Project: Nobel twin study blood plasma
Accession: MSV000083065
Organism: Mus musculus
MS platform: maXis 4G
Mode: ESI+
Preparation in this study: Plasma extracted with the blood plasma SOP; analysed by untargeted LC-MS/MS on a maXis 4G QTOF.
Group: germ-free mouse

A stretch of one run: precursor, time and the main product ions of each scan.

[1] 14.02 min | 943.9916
943.984 100, 387.903 12, 326.724 9, 670.639 9, 623.099 9, 802.608 8, 810.684 8, 568.633 7, 671.911 7, 688.208 7, 910.029 7, 174.061 6, 247.031 6, 265.938 6

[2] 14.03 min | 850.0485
808.002 100, 675.980 16, 850.050 15, 245.940 11, 228.911 10, 810.000 9, 227.932 9, 225.930 7, 808.993 7, 319.931 7, 676.992 7, 809.010 6, 299.930 6, 451.953 6

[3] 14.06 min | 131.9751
121.967 100, 131.977 91, 90.904 88, 113.965 86, 122.020 45, 100.938 29, 89.942 23, 127.001 20, 93.024 19, 107.020 19, 96.023 18, 97.017 18, 86.100 16, 109.019 16

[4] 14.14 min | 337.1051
337.104 100, 270.996 17, 334.961 16, 277.944 16, 265.867 14, 321.286 13, 115.077 12, 279.154 12, 314.209 12, 144.991 12, 159.968 12, 253.879 11, 226.894 11, 254.119 11

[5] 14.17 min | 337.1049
337.104 100, 335.180 21, 263.007 15, 178.982 12, 270.927 12, 272.862 12, 316.970 11, 157.024 11, 194.000 11, 203.024 11, 261.103 11, 269.877 11, 307.932 11, 313.057 11

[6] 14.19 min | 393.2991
393.300 100, 365.201 21, 255.094 21, 337.104 16, 202.979 15, 131.925 14, 368.963 14, 278.920 14, 102.103 13, 131.974 12, 254.907 12, 311.167 12, 349.191 12, 239.833 12

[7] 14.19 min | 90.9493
88.026 100, 79.019 52, 87.005 22, 88.007 16, 90.948 14, 88.989 4

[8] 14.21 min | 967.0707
922.013 100, 238.956 27, 342.920 24, 767.152 22, 565.986 21, 628.966 20, 428.670 19, 115.040 16, 753.127 16, 182.999 15, 167.019 15, 225.929 15, 678.316 15, 789.990 15

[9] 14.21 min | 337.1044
337.105 100, 174.949 27, 221.978 27, 173.010 24, 233.004 23, 253.908 22, 83.021 19, 224.902 19, 251.034 15, 205.769 15, 188.910 14, 290.868 14, 332.852 14, 314.878 14

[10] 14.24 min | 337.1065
337.106 100, 131.000 27, 164.920 21, 159.972 20, 186.906 19, 293.186 19, 116.976 17, 327.899 16, 335.178 16, 190.877 16, 179.067 15, 157.003 15, 196.923 14, 132.956 14

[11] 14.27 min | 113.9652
113.965 100, 90.949 52, 108.960 22, 100.946 13, 104.015 9, 97.065 5, 97.969 5

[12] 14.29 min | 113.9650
113.964 100, 90.949 26, 108.960 6, 96.013 4, 100.944 4, 96.050 4, 91.949 4, 100.031 4, 92.013 3, 83.932 3, 86.072 3, 75.028 3, 101.007 3, 82.980 2

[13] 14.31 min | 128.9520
128.952 100, 79.000 29, 86.099 16, 98.016 14, 118.960 12, 88.970 11, 115.949 11, 118.926 11, 123.965 9, 122.006 8, 114.958 7

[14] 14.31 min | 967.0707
922.010 100, 677.958 16, 730.948 14, 923.001 14, 574.798 12, 789.991 12, 374.373 12, 546.956 12, 662.323 12, 923.064 11, 172.968 11, 653.595 10, 452.388 10, 647.119 10

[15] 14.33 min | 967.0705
922.019 100, 248.917 25, 250.907 17, 811.920 15, 342.916 14, 153.010 14, 234.919 14, 416.470 14, 780.550 13, 751.869 13, 780.435 13, 253.909 12, 302.818 12, 535.360 12

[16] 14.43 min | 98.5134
87.006 100, 96.011 53, 78.001 18, 88.023 10, 82.999 9, 84.958 6

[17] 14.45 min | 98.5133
87.006 100, 96.011 71, 77.998 12, 97.009 5, 79.018 4, 80.975 4, 79.987 4, 96.034 3, 93.998 3

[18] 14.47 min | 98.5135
87.006 100, 96.011 85, 78.002 51, 95.013 20, 97.000 15, 88.007 13, 87.034 7

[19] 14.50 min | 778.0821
693.987 100, 736.052 32, 223.949 23, 382.929 20, 215.967 18, 310.912 17, 480.963 17, 332.983 15, 450.943 15, 154.045 14, 155.001 14, 430.910 14, 647.836 14, 690.748 13

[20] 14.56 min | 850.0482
807.997 100, 809.005 21, 850.048 13, 319.937 9, 810.017 6, 175.990 4, 141.001 4, 612.710 4, 655.971 4, 230.933 4, 248.919 4, 436.942 4, 431.969 4, 184.965 4

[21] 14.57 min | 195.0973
170.976 100, 172.983 42, 169.004 37, 133.085 24, 135.046 22, 151.965 22, 167.023 22, 190.999 21, 109.960 20, 121.964 20, 142.902 20, 155.046 20, 164.985 19, 148.986 17

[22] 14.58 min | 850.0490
808.001 100, 850.042 17, 809.009 15, 663.176 6, 810.005 5, 346.853 5, 212.919 5, 248.916 5, 299.933 5, 608.659 5, 693.999 4, 822.862 4, 368.974 4, 390.908 4

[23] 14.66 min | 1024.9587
1024.969 100, 1003.935 45, 1001.942 38, 298.921 25, 794.239 23, 899.917 23, 534.869 23, 557.926 21, 810.987 21, 789.991 19, 648.768 18, 1002.940 18, 181.080 17, 544.949 16

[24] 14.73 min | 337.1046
337.107 100, 314.862 13, 312.864 11, 294.902 11, 243.828 11, 255.978 11, 168.027 10, 150.934 10, 269.034 10, 251.922 9, 173.877 9, 235.866 9, 263.009 9, 280.928 9

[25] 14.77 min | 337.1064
337.105 100, 248.903 24, 239.031 23, 253.877 20, 257.055 19, 276.874 18, 181.086 17, 262.995 16, 293.182 15, 308.798 15, 311.906 15, 248.011 14, 319.902 14, 248.816 12

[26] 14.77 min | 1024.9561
1024.951 100, 1001.944 51, 1003.925 45, 133.981 19, 334.854 18, 227.857 18, 704.132 16, 321.930 15, 413.933 14, 677.977 14, 888.588 14, 1011.942 14, 1004.018 13, 383.861 13

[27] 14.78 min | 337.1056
337.106 100, 227.881 18, 276.862 15, 278.897 14, 297.931 13, 193.947 11, 335.181 11, 112.991 10, 308.886 10, 315.071 10, 188.927 9, 291.035 9, 249.077 9, 251.115 9

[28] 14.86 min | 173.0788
84.961 100, 131.931 52, 150.017 39, 173.079 37, 125.990 26, 149.946 26, 90.905 20, 132.005 19, 110.944 16, 126.948 14, 126.964 14, 128.945 14, 122.907 14, 133.930 14

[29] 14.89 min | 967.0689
922.006 100, 923.003 19, 378.762 11, 796.853 10, 134.020 9, 650.004 9, 700.740 9, 749.993 9, 678.971 8, 182.997 7, 247.926 7, 920.691 7, 629.870 7, 762.262 7

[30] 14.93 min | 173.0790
84.961 100, 125.986 41, 143.999 28, 149.943 25, 154.941 25, 173.079 17, 102.972 17, 125.963 16, 130.967 15, 115.959 14, 161.999 13, 120.983 13, 131.929 12, 127.946 11
